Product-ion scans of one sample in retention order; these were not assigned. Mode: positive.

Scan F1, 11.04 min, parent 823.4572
high: [171.980	198.989	202.052	250.003	267.144	277.123	304.108	322.132	322.204	336.129	340.223	362.937	415.227	480.332	497.314	498.329	536.545	539.253	593.237	601.996	645.622	687.445	699.457	720.905	743.990	759.435	759.729	767.427	784.048	788.529	803.673	819.189	820.356	820.648	821.557	821.649]

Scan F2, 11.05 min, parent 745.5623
high: [745.552]
mid: [521.306	633.437	634.437	634.460	743.577]
low: [124.097	179.978	180.991	203.150	225.799	242.137	249.097	343.210	343.858	350.254	370.316	397.107	409.198	426.376	490.442	520.831	521.235	522.268	522.318	522.381	523.305	581.965	633.519	635.462	636.419	659.224	725.145	741.594	742.645	743.490]

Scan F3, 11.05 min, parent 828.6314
high: [194.127	391.275	575.455]
mid: [135.126	176.064	179.098	181.089	184.970	195.129	207.124	222.161	222.952	225.134	262.985	293.171	378.265	392.293	392.339	426.937	463.298	479.264	480.338	481.295	571.476	576.438	591.453	592.426	692.552	692.592	716.411	760.451	824.462	825.471	825.556	826.458	826.496]

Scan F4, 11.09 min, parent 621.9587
high: [189.146	421.261	539.921	539.957	558.070	620.333]
mid: [176.043	206.933	251.940	264.919	268.937	279.191	290.917	305.275	329.300	334.900	351.895	393.870	394.003	395.897	396.009	413.868	414.017	456.047	456.874	458.868	475.769	475.916	476.035	478.016	520.203	540.074	540.116	554.208	557.931	619.418]

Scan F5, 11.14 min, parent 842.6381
high: [107.970	391.277	708.430	728.451	730.537	775.740	840.608	840.723]
mid: [164.036	269.996	291.115	378.294	424.285	468.985	477.225	500.109	501.298	518.272	563.360	584.385	705.480	705.652	709.382	727.580	728.415	728.519	729.451	729.502	730.487	731.484	757.020	759.383	775.419	777.403	782.684	840.516]

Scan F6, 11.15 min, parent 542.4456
high: [160.034	193.001	230.174	266.073	267.011	290.184	316.023	358.090	455.223	469.202	488.467	499.271	539.454	540.542	540.902]
mid: [136.048	289.172	477.214]

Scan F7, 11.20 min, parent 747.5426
high: [633.420	635.422	635.468	745.551	745.637]
mid: [100.112	124.091	133.091	203.032	217.112	226.945	259.988	299.102	312.839	353.253	381.247	391.192	454.153	505.296	512.137	521.289	521.332	521.395	522.304	577.492	605.443	633.521	634.427	634.473	635.518	635.555	636.543	723.693	745.429	745.718	745.871]

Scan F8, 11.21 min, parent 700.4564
high: [117.089	164.015	244.152	294.936	365.326	401.201	557.441	577.536	587.524	599.495	600.523	603.536	611.504	613.306	617.470	653.486	656.354	697.428	698.435	698.615	698.723	698.859	698.902]
mid: [181.164	282.262	331.292	405.209	415.344	431.210	498.977	503.080	514.968	533.045	635.481	680.588	698.248]

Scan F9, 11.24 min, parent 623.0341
high: [171.035	207.995	290.940	351.988	393.943	393.997	455.983	456.982	458.008	476.016	477.031	477.972	478.023	480.004	540.022	540.056	540.105	558.064]
mid: [167.027	249.001	254.932	314.898	329.979	331.984	335.955	336.919	349.906	372.952	373.954	392.020	413.967	414.091	539.971	541.027	583.492	607.471]

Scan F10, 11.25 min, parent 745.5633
high: [633.431	745.560]
mid: [338.248	409.193	459.301	521.311	633.333	634.379	634.431	635.430	743.496]
low: [124.937	166.089	171.132	184.986	245.183	272.988	334.253	393.227	409.161	435.116	450.323	460.297	490.278	521.241	522.306	523.287	523.333	589.441	592.403	635.345	637.226	681.261	697.540	701.442	742.584]

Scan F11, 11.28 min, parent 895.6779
high: [173.085	174.167	181.941	191.099	231.156	233.106	250.004	309.285	312.022	314.267	319.176	332.179	388.239	393.149	424.973	541.209	541.280	599.560	613.481	613.946	655.453	656.230	695.707	713.482	731.441	758.492	823.586	839.267	892.529	893.693	893.876]
mid: [245.769	269.145	739.376]

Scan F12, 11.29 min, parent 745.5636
high: [745.562]
mid: [158.960	167.071	177.130	195.005	239.026	248.995	294.937	329.325	432.853	471.344	473.312	475.201	489.192	513.342	513.763	521.331	522.274	523.314	633.422	633.480	634.439	635.468	643.932	658.974	699.469	701.371	702.422	703.308	743.483	743.536	743.623	743.656]
low: [436.387	462.329	674.423]

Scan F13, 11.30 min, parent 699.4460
high: [699.436]
mid: [163.999	380.901	428.392	578.505	598.454	616.081	641.370	673.795]
low: [127.164	193.194	203.166	205.972	216.131	226.936	226.953	298.275	309.291	348.947	360.160	374.222	446.237	465.269	552.005	558.418	569.008	577.499	597.504	598.572	599.514	607.315	631.566	640.969	660.115	680.618	696.477]

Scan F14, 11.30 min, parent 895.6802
high: [895.683]
mid: [788.462]
low: [179.117	183.982	217.079	217.108	226.921	329.851	342.991	356.047	465.269	474.352	493.001	534.868	563.435	591.192	603.475	755.441	759.387	825.323	828.992	831.897	847.540	882.086	893.682]

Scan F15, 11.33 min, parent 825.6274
high: [236.019	250.000	254.986	338.011	556.336	662.153	759.396	788.817	792.532	822.236	822.604	822.851	823.489]
mid: [145.086	284.242	322.231	348.960	403.301	413.074	498.344	598.499	623.348	641.525	662.255	672.511	755.108	756.498	761.468	787.071	792.636	821.552	822.335	822.428	823.556	823.603]

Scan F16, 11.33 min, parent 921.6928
high: [921.694]
low: [201.957	309.249	309.273	315.037	317.990	318.176	346.019	350.196	358.105	430.207	554.776	569.158	579.869	580.237	588.932	602.375	625.987	635.145	640.905	645.224	646.540	655.982	659.312	661.092	699.639	710.995	731.403	739.070	857.982	863.003	873.214	900.158	918.546	919.374	919.707]

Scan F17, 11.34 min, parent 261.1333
high: [167.086	189.008	192.874	194.884	217.884]

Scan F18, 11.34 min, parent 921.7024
high: [119.961	133.982	232.216	296.960	310.275	357.130	383.018	502.554	528.979	556.130	597.472	639.277	708.591	715.339	720.013	781.506	786.985	837.019	851.039	851.948	852.543	878.002	886.536	917.751	917.862	918.546	918.711	919.121	919.639	919.677	919.758]
mid: [715.461]

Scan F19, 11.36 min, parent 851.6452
high: [851.642]
mid: [319.225	410.382	595.328	604.409	717.013	718.644	786.432	809.067	812.082	815.013	847.631	848.589	849.503	850.041]
low: [279.990	355.020	503.035	545.425	587.439	604.888	661.102	669.558	687.983	713.466	714.639	739.441	766.355	781.477	818.443	848.326	848.656	849.084	849.150	849.631	849.979]

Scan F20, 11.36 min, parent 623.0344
high: [352.938	393.983	415.969	477.983	540.016	557.987	584.521	620.431]
mid: [128.994	167.997	175.027	185.959	228.963	270.026	271.003	289.937	289.987	310.058	311.281	313.002	331.803	334.948	349.939	393.885	396.002	416.016	418.846	458.056	475.927	475.973	478.022	495.995	554.452	558.974	573.357	579.272]

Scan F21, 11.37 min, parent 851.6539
high: [851.652]
low: [150.125	157.109	168.002	177.043	222.125	226.974	244.979	267.005	283.247	284.286	309.285	353.229	451.065	563.518	647.562	686.357	699.641	713.486	717.455	721.018	723.833	733.520	735.485	736.544	740.422	781.414	805.368	846.051	846.650	847.422	847.608	847.699	848.617	849.339	849.657]

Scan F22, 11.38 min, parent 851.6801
high: [188.108	242.012	245.004	275.082	356.067	398.112	401.183	432.982	440.065	449.238	455.289	506.654	521.315	595.578	614.982	658.893	714.393	716.374	716.574	717.542	735.462	740.422	781.239	782.981	802.244	803.240	812.919	847.553	847.656	848.089	848.613	848.662	848.714	849.503]

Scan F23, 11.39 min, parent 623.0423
high: [411.995	455.994	539.961	540.036]
mid: [115.965	175.144	187.043	289.920	290.885	291.035	351.851	351.912	353.008	353.930	360.249	393.967	393.991	395.995	413.991	415.967	475.980	476.009	476.935	477.978	523.291	538.880	539.910	540.916	541.016	557.402	557.943	558.011	579.013	620.370	620.505	621.270]

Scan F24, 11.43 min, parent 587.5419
high: [239.005	289.141	367.356	386.994	485.301	485.373	521.025	528.497	541.272	551.493	554.464	559.046	571.483	583.658	585.278]

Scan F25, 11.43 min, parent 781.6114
high: [781.617]
mid: [184.040	195.009	261.036	713.433	715.478]
low: [152.102	161.017	176.984	184.072	260.039	356.063	441.166	467.236	468.982	509.670	572.408	589.006	589.509	609.570	636.969	691.264	691.354	698.990	711.435	713.572	714.488	714.667	739.411	741.046	745.041	749.635	762.469	778.012	778.700	779.582]

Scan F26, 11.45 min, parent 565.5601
high: [282.282	283.282	310.311	327.336]
mid: [116.962	167.995	211.093	264.264	281.288	282.211	299.305	309.317	311.267	311.316	340.349	400.371	563.364]
low: [147.921	219.212	219.986	255.050	281.326	283.952	301.263	309.265	405.011	453.197	461.797	475.009	486.242	497.365	503.181	563.303]

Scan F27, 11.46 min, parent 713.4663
high: [317.209	713.476]
mid: [105.073	158.956	162.943	279.020	297.128	299.235	315.293	317.161	318.200	319.247	346.121	353.185	370.203	400.297	431.237	437.195	468.216	468.251	511.235	535.480	536.385	544.970	575.473	642.409	711.306	711.373]
low: [207.120	318.149	557.478	575.558	615.538	646.435	671.017	696.068]

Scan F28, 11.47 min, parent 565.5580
high: [282.277	310.299]
mid: [281.288	283.282	299.295	309.319	309.355	311.298	327.329]
low: [143.078	145.061	158.961	177.094	217.087	226.939	271.295	281.340	283.316	283.354	284.273	285.121	300.280	300.326	301.114	310.220	312.298	327.271	361.222	399.377	419.431	492.934	498.974	523.435	565.563]

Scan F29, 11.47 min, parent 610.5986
high: [282.275	283.260	299.308	309.340	310.314	327.343]
mid: [106.970	197.139	205.049	239.026	239.063	281.293	282.225	293.185	300.276	301.280	309.298	310.203	310.250	311.325	316.222	328.322	328.390	331.739	391.034	436.376	472.091	565.547	566.586	566.611	567.566	577.283	592.549	608.721	608.766	609.088]

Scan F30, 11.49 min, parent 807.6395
high: [132.055	177.169	204.084	236.043	332.121	487.225	543.236	590.907	625.556	642.955	686.000	699.537	746.583	787.499	805.466]
mid: [193.045	250.190	310.313	325.299	452.321	493.471	583.536	584.889	588.478	590.961	624.991	629.484	686.422	727.349	763.972	782.081	798.754	800.775	805.544]

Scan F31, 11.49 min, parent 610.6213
high: [282.264	282.293	310.321	311.338	327.354]
mid: [220.195	281.286	282.217	283.270	283.301	284.319	299.326	299.345	309.326	309.381	310.270	313.302	323.081	326.401	327.250	327.285	341.171	565.582	565.626	565.679	608.684	609.030]
low: [281.256	298.985	327.809	430.254	476.317	493.296	545.427	566.534	608.313]

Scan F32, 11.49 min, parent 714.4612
high: [147.119	257.230	317.202	461.197	711.447]
mid: [123.119	124.926	187.073	219.207	402.196	420.203	444.206	444.359	468.274	497.019	511.041	550.482	573.251	581.203	583.215	587.546	627.354	629.373	643.488	643.555	645.469	660.089	671.970	711.277	711.482	711.662	712.395	712.426]

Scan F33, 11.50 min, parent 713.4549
high: [713.451]
mid: [317.213	318.146	376.384	626.587	710.456]
low: [163.099	187.169	246.062	313.120	317.305	321.255	329.106	369.220	384.287	409.145	411.256	441.121	461.128	484.331	489.555	535.437	535.506	557.474	565.379	565.767	588.999	591.552	628.157	644.508	655.393	657.423	658.391	675.395	709.438	711.302]

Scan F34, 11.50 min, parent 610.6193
high: [281.276	282.287	299.309	310.308	311.335	327.336]
mid: [117.955	162.961	204.094	269.016	281.303	282.216	283.245	283.278	283.311	289.032	298.257	300.312	307.687	309.333	311.293	327.224	328.274	358.305	565.525	565.601	566.578	567.596	607.557	608.295	608.740	609.092]
low: [256.091	320.289	376.313	584.921]

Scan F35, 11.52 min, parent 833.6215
high: [833.624]
low: [165.101	260.879	309.271	309.307	310.254	335.171	351.212	358.952	375.268	387.082	430.895	432.199	511.198	513.963	532.372	587.560	587.595	652.300	698.992	716.609	719.384	742.389	758.396	762.555	763.841	767.577	768.973	775.543	809.429	823.036	829.767	831.353	831.640	831.929]

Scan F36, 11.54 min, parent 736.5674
high: [231.170	257.276	324.175	353.331	453.185	453.233	480.355	565.321	575.492	579.368	582.972	598.443	599.383	635.421	657.488	691.407	691.491	691.550	692.445	692.493	693.464	699.382	733.431	734.473	734.537]
mid: [164.012	305.161	321.244	419.232	437.114	525.891	534.410	580.379	593.390	628.522	691.328]

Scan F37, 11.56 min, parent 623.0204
high: [455.997	477.974	540.007	558.023]
mid: [115.964	125.992	147.108	149.946	150.928	204.942	204.979	209.210	228.057	229.915	234.838	246.929	252.927	282.314	289.983	290.929	292.936	332.009	353.953	393.969	394.906	395.967	415.968	471.313	476.011	489.096	541.011	554.336	559.024	581.479	619.350	621.203]

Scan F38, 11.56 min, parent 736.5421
high: [453.218	579.367	691.477	692.483	734.478]
mid: [162.975	172.036	212.099	219.055	269.235	273.131	280.263	284.260	312.928	337.203	339.071	340.930	351.254	432.935	439.218	565.345	566.331	575.508	576.506	580.336	587.524	593.365	597.447	597.484	598.474	693.489	695.635	733.531	733.575	733.648	733.682]

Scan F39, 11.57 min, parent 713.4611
high: [216.981	219.161	226.918	227.045	291.960	317.171	317.203	317.245	317.288	318.247	338.203	343.048	359.211	385.348	419.241	451.038	455.121	461.191	496.223	511.219	545.494	558.456	566.375	580.286	628.081	629.410	642.287	647.353	653.954	655.402	668.742	677.635	709.623	711.477	711.567]

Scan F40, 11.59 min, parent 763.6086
high: [763.615]
mid: [205.026	214.973	226.971	238.931	243.178	297.103	311.162	359.269	438.938	446.259	457.184	505.354	559.291	559.479	573.553	580.435	691.471	697.379	705.492	725.332	725.480	725.531	760.534	760.589	761.543]
low: [177.001	363.090	724.456	731.497	747.247	759.463	760.484	761.166	761.675	761.753]

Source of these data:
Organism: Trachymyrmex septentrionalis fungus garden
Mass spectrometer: maXis
Method: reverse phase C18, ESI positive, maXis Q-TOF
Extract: dichloromethane-methanol 2:1
Latitude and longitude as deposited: 34.58 N, 78.45 W
Material: fungus garden
Title: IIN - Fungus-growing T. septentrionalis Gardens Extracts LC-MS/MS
